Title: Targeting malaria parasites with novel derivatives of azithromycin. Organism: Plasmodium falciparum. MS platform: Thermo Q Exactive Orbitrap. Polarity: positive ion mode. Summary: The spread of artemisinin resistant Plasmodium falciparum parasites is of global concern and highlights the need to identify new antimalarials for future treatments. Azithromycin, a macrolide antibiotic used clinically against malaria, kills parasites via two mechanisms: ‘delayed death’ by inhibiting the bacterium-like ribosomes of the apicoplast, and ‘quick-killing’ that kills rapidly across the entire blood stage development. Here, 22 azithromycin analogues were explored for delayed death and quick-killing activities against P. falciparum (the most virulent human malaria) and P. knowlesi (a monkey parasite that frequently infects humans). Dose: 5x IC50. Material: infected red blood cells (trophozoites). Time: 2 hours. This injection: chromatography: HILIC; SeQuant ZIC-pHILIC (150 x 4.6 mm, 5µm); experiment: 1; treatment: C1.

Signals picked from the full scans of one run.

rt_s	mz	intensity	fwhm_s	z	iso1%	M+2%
939	302.565	5.2e4	11	-	-	-
939	497.337	4.9e4	17	-	-	-
940	342.983	7.7e4	12	-	-	-
940	175.119	2.6e4	35	-	-	-
941	201.964	1.8e5	15	-	-	-
941	358.956	6.7e4	11	-	-	-
941	396.912	3.5e4	7	-	-	-
941	329.193	3.4e4	7	-	-	-
941	379.148	3.1e4	17	-	-	-
942	144.006	1.3e5	13	-	-	-
942	380.939	7.0e4	11	-	-	-
942	255.894	6.7e4	10	-	-	-
942	94.930	6.4e4	22	-	-	-
942	349.766	6.0e4	68	-	-	-
942	280.162	3.4e4	30	-	-	-
942	220.004	2.9e4	13	-	-	-
942	219.936	2.5e4	11	-	-	-
943	217.938	1.6e5	15	-	-	-
943	181.962	1.0e5	9	-	-	-
943	176.875	1.0e5	8	-	-	-
943	239.920	9.2e4	16	-	-	-
943	138.920	4.2e4	8	-	-	-
943	165.988	3.4e4	7	-	-	-
944	360.159	9.1e4	17	-	-	-
944	507.181	4.7e4	10	-	-	-
944	340.191	4.2e4	9	-	-	-
944	340.340	4.2e4	5	-	-	-
944	227.138	3.9e4	7	-	-	-
944	322.128	3.6e4	7	-	-	-
944	398.325	3.2e4	6	-	-	-
946	212.852	6.9e4	6	-	-	-
946	353.871	3.7e4	4	-	-	-
946	212.134	3.4e4	11	-	-	-
947	523.155	1.2e5	12	1	29	-
947	196.878	7.3e4	5	-	-	-
947	303.178	7.1e4	9	-	-	-
947	359.237	5.1e4	10	-	-	-
947	315.915	4.4e4	5	-	-	-
947	273.048	4.4e4	4	-	-	-
947	333.146	4.0e4	13	-	-	-
